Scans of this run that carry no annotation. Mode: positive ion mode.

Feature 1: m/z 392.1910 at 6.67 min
BEGIN PEAKS
99.044 (785)
114.096 (542)
121.061 (485)
155.141 (571)
173.041 (471)
211.084 (656)
223.082 (471)
278.091 (628)
296.067 (528)
296.152 (699)
300.141 (999)
308.278 (856)
351.255 (457)
374.210 (556)
END PEAKS

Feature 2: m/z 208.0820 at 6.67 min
BEGIN PEAKS
84.960 (999)
152.063 (59)
165.072 (183)
166.079 (45)
178.067 (41)
192.082 (139)
193.091 (396)
END PEAKS

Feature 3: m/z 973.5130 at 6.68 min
BEGIN PEAKS
147.063 (166)
229.152 (156)
395.303 (201)
427.337 (241)
435.329 (277)
436.339 (201)
453.335 (999)
454.342 (810)
471.344 (379)
471.360 (239)
582.418 (201)
611.371 (164)
647.385 (304)
933.259 (148)
END PEAKS

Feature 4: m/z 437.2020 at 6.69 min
BEGIN PEAKS
84.049 (289)
97.067 (319)
105.074 (307)
149.025 (265)
171.105 (217)
197.140 (355)
251.158 (855)
339.172 (217)
340.091 (337)
349.079 (247)
354.282 (301)
381.164 (999)
396.156 (325)
419.238 (235)
END PEAKS

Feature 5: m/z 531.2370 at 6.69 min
BEGIN PEAKS
114.096 (621)
207.070 (707)
269.127 (695)
283.095 (609)
303.181 (743)
324.755 (560)
339.111 (427)
351.933 (597)
353.119 (963)
364.113 (487)
433.201 (451)
485.206 (999)
491.227 (463)
513.227 (658)
END PEAKS

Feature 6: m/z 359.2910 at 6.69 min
BEGIN PEAKS
133.048 (49)
161.134 (70)
164.148 (41)
180.000 (42)
187.115 (47)
189.101 (96)
219.155 (48)
240.221 (164)
240.236 (999)
241.237 (161)
276.066 (42)
313.279 (42)
315.234 (41)
342.279 (54)
END PEAKS

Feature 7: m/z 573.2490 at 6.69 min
BEGIN PEAKS
101.124 (413)
303.171 (402)
336.215 (712)
352.341 (413)
402.652 (505)
445.248 (597)
467.475 (494)
475.250 (413)
533.175 (770)
533.354 (471)
534.034 (999)
541.248 (379)
544.892 (574)
564.258 (505)
END PEAKS

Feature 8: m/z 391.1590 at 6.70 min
BEGIN PEAKS
149.024 (86)
186.153 (144)
257.275 (86)
273.157 (999)
289.185 (112)
291.163 (155)
292.229 (75)
310.234 (146)
322.244 (90)
330.205 (90)
351.165 (81)
361.218 (96)
373.244 (81)
373.258 (92)
END PEAKS

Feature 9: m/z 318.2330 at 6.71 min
BEGIN PEAKS
121.031 (152)
135.082 (130)
165.157 (89)
173.094 (109)
174.096 (81)
186.225 (88)
191.073 (96)
191.106 (164)
228.230 (143)
236.168 (445)
237.135 (96)
240.237 (154)
282.237 (119)
300.258 (999)
END PEAKS

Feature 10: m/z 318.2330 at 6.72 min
BEGIN PEAKS
100.112 (53)
116.941 (65)
146.078 (98)
161.040 (67)
177.129 (59)
228.230 (59)
236.166 (173)
237.139 (79)
240.236 (295)
277.189 (74)
282.235 (71)
300.255 (999)
300.276 (83)
301.261 (137)
END PEAKS

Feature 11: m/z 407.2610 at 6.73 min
BEGIN PEAKS
84.081 (158)
121.100 (154)
149.023 (240)
170.056 (144)
198.964 (368)
223.030 (130)
229.079 (242)
239.067 (133)
242.968 (344)
277.153 (249)
291.141 (140)
325.035 (999)
326.227 (200)
347.181 (172)
END PEAKS

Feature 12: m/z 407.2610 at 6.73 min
BEGIN PEAKS
98.981 (379)
114.021 (336)
132.881 (336)
198.964 (319)
222.125 (387)
230.167 (336)
242.953 (379)
279.178 (327)
281.044 (344)
325.037 (654)
326.245 (353)
349.209 (387)
366.219 (310)
407.258 (999)
END PEAKS

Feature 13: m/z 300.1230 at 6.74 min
BEGIN PEAKS
93.071 (118)
101.032 (164)
101.039 (183)
146.091 (96)
156.081 (113)
172.078 (151)
182.060 (111)
185.083 (123)
200.143 (113)
211.144 (98)
228.134 (123)
240.242 (264)
282.221 (999)
282.251 (98)
END PEAKS

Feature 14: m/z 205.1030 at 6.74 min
BEGIN PEAKS
78.035 (915)
81.071 (71)
83.088 (77)
95.057 (84)
105.042 (47)
106.030 (999)
107.032 (75)
108.077 (56)
121.040 (52)
123.066 (56)
125.011 (144)
164.073 (90)
189.082 (54)
191.165 (52)
END PEAKS

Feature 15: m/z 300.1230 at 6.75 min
BEGIN PEAKS
101.031 (349)
101.042 (452)
156.050 (497)
172.079 (723)
183.070 (316)
183.128 (362)
210.127 (316)
212.106 (336)
227.135 (342)
282.159 (312)
282.221 (999)
282.232 (381)
284.244 (426)
286.045 (329)
END PEAKS

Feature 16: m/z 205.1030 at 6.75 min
BEGIN PEAKS
53.043 (89)
78.031 (559)
78.037 (667)
78.043 (308)
79.042 (193)
91.060 (134)
105.045 (113)
106.030 (999)
106.065 (193)
131.079 (140)
146.098 (86)
164.066 (211)
190.075 (164)
191.072 (137)
END PEAKS

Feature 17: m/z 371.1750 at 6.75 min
BEGIN PEAKS
180.073 (49)
186.924 (54)
311.187 (67)
311.198 (72)
331.236 (999)
331.267 (104)
END PEAKS

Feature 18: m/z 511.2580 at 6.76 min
BEGIN PEAKS
149.028 (464)
150.035 (80)
178.101 (117)
182.162 (73)
207.066 (339)
265.107 (999)
265.118 (281)
266.113 (226)
287.091 (106)
426.219 (74)
441.241 (55)
482.259 (112)
494.284 (62)
502.271 (178)
END PEAKS

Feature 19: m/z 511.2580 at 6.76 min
BEGIN PEAKS
149.025 (177)
207.065 (196)
207.074 (64)
265.109 (999)
266.113 (165)
287.094 (139)
482.254 (43)
END PEAKS

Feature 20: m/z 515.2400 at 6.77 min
BEGIN PEAKS
112.076 (539)
152.105 (717)
213.095 (555)
258.075 (682)
272.186 (650)
287.165 (650)
287.181 (999)
288.184 (765)
319.022 (650)
363.147 (571)
441.725 (666)
442.228 (730)
442.255 (936)
497.301 (666)
END PEAKS

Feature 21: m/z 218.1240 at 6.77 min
BEGIN PEAKS
91.047 (125)
91.056 (999)
94.903 (83)
94.980 (45)
97.029 (41)
109.110 (72)
120.055 (45)
145.104 (64)
154.081 (45)
158.067 (68)
172.122 (70)
201.094 (122)
END PEAKS

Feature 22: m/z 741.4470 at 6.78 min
BEGIN PEAKS
101.057 (376)
287.176 (531)
361.196 (362)
447.188 (362)
459.092 (405)
505.229 (999)
527.274 (362)
533.308 (652)
565.934 (564)
611.077 (868)
705.788 (391)
708.510 (724)
714.293 (492)
733.416 (492)
END PEAKS

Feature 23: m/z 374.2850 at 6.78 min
BEGIN PEAKS
140.096 (300)
159.083 (344)
166.093 (333)
169.011 (677)
201.116 (366)
212.153 (999)
236.140 (300)
241.126 (333)
269.200 (322)
292.252 (677)
334.167 (411)
345.185 (300)
356.262 (455)
357.222 (533)
END PEAKS

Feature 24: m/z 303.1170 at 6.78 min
BEGIN PEAKS
93.071 (109)
143.094 (72)
145.094 (105)
184.037 (98)
189.156 (96)
197.058 (72)
203.161 (72)
215.100 (174)
223.083 (76)
224.126 (157)
224.152 (76)
266.197 (107)
285.242 (999)
286.254 (268)
END PEAKS

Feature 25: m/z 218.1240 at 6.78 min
BEGIN PEAKS
80.972 (56)
83.081 (48)
83.091 (91)
86.999 (87)
91.054 (999)
106.063 (48)
117.064 (50)
118.072 (59)
136.080 (275)
141.015 (132)
173.055 (93)
189.072 (95)
201.043 (59)
202.123 (93)
END PEAKS

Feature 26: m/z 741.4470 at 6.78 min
BEGIN PEAKS
169.088 (440)
225.092 (474)
279.025 (508)
471.223 (643)
556.918 (813)
582.933 (491)
630.750 (728)
636.824 (610)
644.275 (474)
659.911 (474)
706.255 (999)
707.312 (542)
725.251 (677)
728.247 (559)
END PEAKS

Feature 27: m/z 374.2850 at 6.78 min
BEGIN PEAKS
57.034 (765)
107.050 (829)
138.103 (638)
171.036 (638)
177.118 (723)
204.244 (659)
218.017 (829)
250.157 (680)
287.158 (808)
293.199 (978)
328.205 (829)
333.130 (999)
335.249 (680)
338.237 (723)
END PEAKS

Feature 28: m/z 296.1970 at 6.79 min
BEGIN PEAKS
83.087 (235)
100.111 (157)
109.070 (164)
109.095 (177)
133.101 (999)
135.079 (157)
140.918 (208)
161.103 (150)
215.090 (232)
251.156 (158)
266.110 (167)
278.224 (150)
282.120 (218)
296.195 (147)
END PEAKS

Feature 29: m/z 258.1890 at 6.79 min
BEGIN PEAKS
68.059 (390)
85.103 (485)
91.065 (495)
146.104 (571)
157.071 (687)
172.114 (999)
184.086 (390)
186.124 (457)
201.136 (599)
213.059 (466)
229.176 (428)
242.106 (466)
242.114 (513)
258.192 (637)
END PEAKS

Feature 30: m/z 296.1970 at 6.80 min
BEGIN PEAKS
83.054 (241)
83.087 (277)
91.058 (309)
100.114 (780)
133.101 (999)
161.093 (453)
175.121 (318)
179.111 (342)
198.094 (327)
215.091 (495)
236.205 (327)
260.154 (268)
278.190 (418)
280.210 (418)
END PEAKS

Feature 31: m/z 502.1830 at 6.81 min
BEGIN PEAKS
171.005 (87)
207.060 (48)
207.071 (80)
229.048 (999)
230.051 (50)
265.106 (56)
296.148 (92)
393.056 (71)
484.238 (71)
END PEAKS

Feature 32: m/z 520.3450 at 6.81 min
BEGIN PEAKS
107.050 (999)
124.074 (241)
213.120 (223)
225.087 (349)
225.096 (954)
266.115 (311)
271.149 (252)
295.283 (293)
392.324 (299)
399.076 (235)
408.285 (558)
418.755 (276)
438.276 (311)
504.109 (235)
END PEAKS

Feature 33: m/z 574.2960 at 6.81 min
BEGIN PEAKS
123.078 (377)
131.069 (307)
181.108 (298)
200.129 (324)
258.127 (648)
293.026 (289)
294.259 (675)
344.228 (280)
373.203 (999)
414.219 (315)
432.081 (368)
490.220 (324)
526.227 (429)
528.173 (342)
END PEAKS

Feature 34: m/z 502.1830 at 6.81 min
BEGIN PEAKS
149.022 (66)
149.030 (43)
171.010 (53)
207.067 (107)
229.050 (999)
265.107 (57)
265.117 (44)
296.153 (72)
303.157 (44)
383.193 (41)
421.153 (50)
END PEAKS

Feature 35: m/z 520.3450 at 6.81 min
BEGIN PEAKS
122.078 (545)
225.091 (923)
264.165 (575)
265.107 (696)
279.082 (651)
279.104 (651)
304.091 (772)
332.192 (500)
381.703 (999)
392.337 (787)
417.142 (500)
435.339 (575)
438.236 (938)
498.781 (636)
END PEAKS

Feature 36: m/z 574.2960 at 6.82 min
BEGIN PEAKS
133.092 (799)
150.031 (842)
207.076 (940)
265.103 (725)
271.062 (999)
303.088 (803)
351.130 (823)
355.102 (764)
367.181 (666)
371.086 (744)
398.273 (626)
480.226 (626)
487.065 (784)
500.368 (960)
END PEAKS

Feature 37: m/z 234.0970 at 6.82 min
BEGIN PEAKS
105.066 (285)
107.093 (260)
110.073 (260)
115.057 (999)
116.060 (378)
117.068 (260)
122.067 (495)
133.100 (344)
134.991 (285)
142.063 (344)
192.094 (369)
218.112 (302)
219.107 (327)
232.077 (521)
END PEAKS

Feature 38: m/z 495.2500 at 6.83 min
BEGIN PEAKS
115.074 (286)
149.023 (467)
207.059 (210)
231.085 (234)
256.110 (327)
265.106 (999)
266.114 (269)
271.115 (222)
271.139 (240)
289.124 (269)
326.164 (269)
329.171 (245)
457.281 (228)
495.245 (735)
END PEAKS

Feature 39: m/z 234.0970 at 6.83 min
BEGIN PEAKS
115.056 (647)
115.064 (283)
121.093 (275)
121.099 (387)
122.062 (290)
142.064 (325)
142.069 (999)
148.006 (483)
156.105 (558)
179.088 (297)
183.093 (253)
204.087 (283)
206.095 (364)
234.095 (340)
END PEAKS

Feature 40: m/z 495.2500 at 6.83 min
BEGIN PEAKS
149.025 (999)
207.061 (500)
207.071 (526)
208.067 (266)
238.120 (293)
265.103 (255)
265.111 (654)
269.215 (340)
332.243 (559)
390.188 (286)
409.216 (306)
438.132 (353)
455.146 (260)
484.586 (260)
END PEAKS

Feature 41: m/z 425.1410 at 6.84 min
BEGIN PEAKS
95.088 (493)
109.100 (726)
112.112 (821)
117.097 (669)
166.130 (999)
195.092 (534)
239.098 (506)
243.132 (630)
249.098 (534)
272.154 (575)
385.188 (906)
385.209 (722)
407.222 (520)
411.954 (712)
END PEAKS

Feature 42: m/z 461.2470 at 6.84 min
BEGIN PEAKS
173.100 (494)
205.102 (383)
213.103 (434)
232.146 (454)
253.109 (313)
263.961 (333)
288.101 (333)
290.885 (999)
299.167 (666)
362.152 (454)
403.110 (575)
404.113 (333)
421.215 (625)
426.280 (636)
END PEAKS

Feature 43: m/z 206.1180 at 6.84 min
BEGIN PEAKS
84.961 (127)
91.057 (347)
105.072 (185)
117.070 (123)
119.083 (132)
119.091 (312)
121.029 (854)
133.115 (136)
146.111 (252)
149.022 (999)
149.032 (448)
160.119 (308)
192.089 (153)
204.135 (250)
END PEAKS

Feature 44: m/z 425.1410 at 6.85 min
BEGIN PEAKS
99.049 (394)
107.092 (422)
125.103 (478)
133.107 (521)
212.143 (436)
240.207 (492)
247.060 (999)
265.120 (394)
296.121 (408)
308.058 (661)
323.170 (999)
334.125 (521)
346.204 (507)
379.173 (732)
END PEAKS

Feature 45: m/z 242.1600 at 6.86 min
BEGIN PEAKS
124.902 (41)
171.107 (47)
184.114 (59)
185.121 (999)
186.119 (52)
186.128 (117)
195.115 (86)
198.128 (100)
199.143 (111)
209.117 (63)
224.144 (457)
225.149 (49)
END PEAKS

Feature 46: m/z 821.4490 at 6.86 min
BEGIN PEAKS
89.059 (629)
223.116 (410)
425.155 (451)
497.299 (794)
544.229 (656)
581.180 (438)
610.079 (588)
656.350 (999)
683.254 (410)
687.323 (479)
722.903 (520)
763.427 (451)
787.465 (684)
801.677 (424)
END PEAKS

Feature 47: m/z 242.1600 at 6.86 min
BEGIN PEAKS
157.097 (73)
185.121 (999)
186.124 (177)
198.126 (83)
198.137 (100)
199.135 (101)
208.110 (111)
209.120 (393)
209.135 (63)
224.142 (581)
224.156 (132)
225.144 (74)
225.155 (59)
226.159 (75)
END PEAKS

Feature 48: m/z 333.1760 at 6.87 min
BEGIN PEAKS
121.034 (94)
131.087 (121)
145.105 (169)
157.107 (96)
165.071 (117)
195.141 (119)
204.982 (999)
227.138 (151)
228.119 (172)
231.144 (86)
241.194 (148)
245.159 (121)
269.202 (98)
287.205 (109)
END PEAKS

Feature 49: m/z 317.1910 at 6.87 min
BEGIN PEAKS
189.087 (231)
190.105 (170)
190.171 (219)
195.091 (206)
213.070 (154)
218.047 (170)
235.150 (186)
236.173 (182)
275.204 (194)
299.271 (354)
300.233 (194)
300.260 (275)
300.274 (999)
300.288 (301)
END PEAKS

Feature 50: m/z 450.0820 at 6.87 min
BEGIN PEAKS
121.024 (80)
149.022 (732)
149.032 (143)
204.982 (197)
207.068 (848)
265.105 (315)
297.033 (133)
297.044 (98)
353.001 (999)
354.002 (168)
368.975 (98)
411.035 (364)
411.053 (152)
412.036 (83)
END PEAKS

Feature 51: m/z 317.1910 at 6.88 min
BEGIN PEAKS
149.022 (567)
153.107 (286)
163.043 (242)
173.097 (235)
188.998 (255)
194.107 (223)
198.982 (363)
203.087 (204)
254.154 (274)
258.167 (242)
299.099 (223)
299.257 (433)
300.233 (235)
300.266 (999)
END PEAKS

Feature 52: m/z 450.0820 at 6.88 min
BEGIN PEAKS
149.024 (999)
150.032 (170)
189.056 (231)
204.979 (149)
207.066 (978)
208.074 (116)
209.072 (99)
265.112 (322)
297.045 (107)
352.998 (921)
354.003 (144)
355.089 (108)
357.091 (102)
411.040 (475)
END PEAKS

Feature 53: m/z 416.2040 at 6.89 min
BEGIN PEAKS
134.097 (485)
149.018 (511)
150.029 (866)
170.090 (476)
190.058 (721)
237.122 (519)
257.164 (588)
294.157 (623)
299.048 (986)
300.042 (530)
300.056 (866)
306.211 (999)
307.117 (502)
359.160 (467)
END PEAKS

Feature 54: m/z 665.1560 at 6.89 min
BEGIN PEAKS
149.024 (404)
207.061 (184)
207.069 (758)
209.080 (158)
265.106 (149)
265.116 (297)
339.135 (124)
355.079 (280)
367.102 (132)
413.123 (219)
469.083 (999)
469.104 (165)
470.070 (158)
617.101 (246)
END PEAKS

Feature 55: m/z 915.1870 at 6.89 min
BEGIN PEAKS
413.116 (177)
427.010 (122)
484.074 (100)
485.055 (999)
485.213 (104)
486.058 (258)
487.059 (146)
839.129 (369)
840.126 (144)
843.182 (133)
866.301 (206)
897.174 (599)
898.168 (213)
915.185 (732)
END PEAKS

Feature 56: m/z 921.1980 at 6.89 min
BEGIN PEAKS
208.089 (16)
453.135 (16)
475.113 (13)
489.078 (12)
491.069 (117)
491.095 (53)
492.057 (12)
492.181 (19)
603.370 (11)
738.208 (21)
791.790 (17)
863.143 (27)
864.160 (13)
921.194 (999)
END PEAKS

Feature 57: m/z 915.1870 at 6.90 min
BEGIN PEAKS
413.120 (294)
414.125 (236)
427.013 (221)
485.050 (584)
485.064 (999)
485.211 (645)
486.060 (297)
486.213 (272)
765.987 (272)
839.119 (315)
897.155 (235)
897.180 (696)
898.176 (537)
915.189 (761)
END PEAKS

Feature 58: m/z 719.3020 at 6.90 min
BEGIN PEAKS
289.190 (999)
290.194 (112)
453.110 (115)
453.126 (71)
454.113 (45)
493.765 (41)
661.266 (59)
662.256 (80)
678.239 (59)
719.296 (586)
END PEAKS

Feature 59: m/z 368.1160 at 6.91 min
BEGIN PEAKS
145.016 (58)
160.991 (47)
185.136 (49)
207.096 (52)
271.082 (123)
281.145 (41)
327.142 (999)
327.164 (133)
328.140 (48)
328.152 (58)
END PEAKS

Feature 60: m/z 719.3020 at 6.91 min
BEGIN PEAKS
289.192 (999)
290.195 (67)
453.115 (239)
661.251 (56)
719.305 (428)
END PEAKS

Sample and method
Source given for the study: cover crops
Preparation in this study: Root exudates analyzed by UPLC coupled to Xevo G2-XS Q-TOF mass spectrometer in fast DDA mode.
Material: root exudate
Title: CoverCrop RootExudates LCMS/MS DDA
MassIVE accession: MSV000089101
